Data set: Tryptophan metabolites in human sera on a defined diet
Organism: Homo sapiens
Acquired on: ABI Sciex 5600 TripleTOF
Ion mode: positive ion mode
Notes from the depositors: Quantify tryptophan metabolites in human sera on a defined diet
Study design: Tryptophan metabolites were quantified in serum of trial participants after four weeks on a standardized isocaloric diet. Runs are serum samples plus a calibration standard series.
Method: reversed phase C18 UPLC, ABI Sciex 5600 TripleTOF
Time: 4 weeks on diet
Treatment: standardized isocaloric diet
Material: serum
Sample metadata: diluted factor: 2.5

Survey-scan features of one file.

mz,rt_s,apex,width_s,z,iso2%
371.401,669,3.2e2,14,-,-
90.515,669,2.9e2,18,-,-
104.016,669,2.8e2,12,-,-
126.067,669,2.6e2,18,-,-
443.270,669,2.3e2,30,-,-
344.280,669,2.3e2,12,-,-
368.344,669,2.1e2,18,-,-
84.050,669,1.8e2,23,-,-
61.011,669,1.6e2,32,-,-
125.975,669,1.5e2,23,-,-
310.235,669,1.4e2,18,-,-
211.116,669,1.2e2,18,-,-
74.065,669,1.2e2,23,-,-
123.109,669,1.1e2,41,-,-
240.221,672,4.2e2,18,-,-
299.213,672,3.5e2,12,-,-
427.240,672,1.7e2,14,-,-
331.244,672,1.1e2,23,-,-
235.157,676,6.4e2,9,-,-
242.310,676,6.3e2,9,-,-
253.168,676,4.6e2,18,-,-
237.173,676,3.8e2,28,-,-
277.172,676,3.2e2,14,-,-
353.233,676,2.2e2,30,-,-
211.155,676,8.5e1,18,-,-
98.969,679,6.5e2,9,-,-
225.171,679,6.4e2,9,-,-
265.169,679,5.6e2,14,-,-
194.135,679,4.8e2,9,-,-
145.943,679,4.6e2,9,-,-
345.262,679,4.6e2,7,-,-
124.097,679,4.5e2,9,-,-
323.183,679,4.4e2,9,-,-
115.973,679,4.3e2,21,-,-
89.946,679,4.2e2,30,-,-
223.119,679,4.1e2,11,-,-
251.153,679,4.1e2,9,-,-
209.138,679,3.9e2,11,-,-
100.964,679,3.5e2,11,-,-
402.264,679,3.4e2,9,-,-
114.100,679,3.3e2,14,-,-
114.980,679,3.3e2,11,-,-
195.932,679,2.6e2,11,-,-
239.261,679,2.5e2,18,-,-
351.215,679,2.5e2,14,-,-
139.124,679,2.4e2,11,-,-
325.236,679,2.2e2,16,-,-
127.051,679,2.2e2,7,-,-
84.965,679,2.1e2,11,-,-
351.254,679,2.1e2,9,-,-
307.185,679,1.9e2,11,-,-
330.300,679,1.9e2,37,-,-
195.139,679,1.9e2,16,-,-
122.974,679,1.8e2,16,-,-
170.134,679,1.8e2,64,-,-
113.044,679,1.7e2,9,-,-
271.181,679,1.6e2,18,-,-
129.080,679,1.5e2,11,-,-
172.994,679,1.4e2,7,-,-
183.155,679,1.4e2,16,-,-
200.184,679,1.4e2,25,-,-
188.073,679,1.3e2,28,-,-
165.106,679,1.3e2,39,-,-
201.141,679,1.2e2,18,-,-
221.137,679,1.2e2,32,-,-
161.149,679,1.2e2,9,-,-
311.217,679,1.1e2,14,-,-
163.090,679,9.3e1,23,-,-
234.007,679,7.5e1,18,-,-
221.175,681,6.4e2,9,-,-
343.248,681,5.7e2,21,-,-
305.194,681,2.0e2,30,-,-
384.341,681,1.8e2,28,-,-
295.183,681,1.7e2,32,-,-
371.143,681,1.6e2,55,-,-
327.114,681,1.4e2,78,-,-
135.092,681,1.3e2,14,-,-
357.316,683,3.8e2,9,-,-
137.107,683,2.5e2,14,-,-
263.189,683,1.9e2,14,-,-
222.171,683,1.7e2,32,-,-
350.293,683,1.6e2,30,-,-
163.127,683,1.5e2,14,-,-
326.269,685,5.9e2,11,-,-
408.351,685,1.6e2,30,-,-
284.216,688,5.1e2,16,-,-
321.201,688,2.7e2,18,-,-
220.202,688,1.7e2,25,-,-
208.965,688,1.6e2,46,-,-
115.103,688,1.6e2,21,-,-
389.294,690,5.8e2,25,-,-
309.201,690,5.5e2,18,-,-
387.280,690,4.5e2,12,-,-
442.262,690,3.8e2,32,-,-
427.282,690,3.7e2,12,-,-
355.211,692,3.1e2,9,-,-
239.189,692,1.4e2,14,-,-
279.262,695,1.0e2,21,-,-
123.064,695,9.0e1,25,-,-
451.367,697,5.8e2,14,-,-
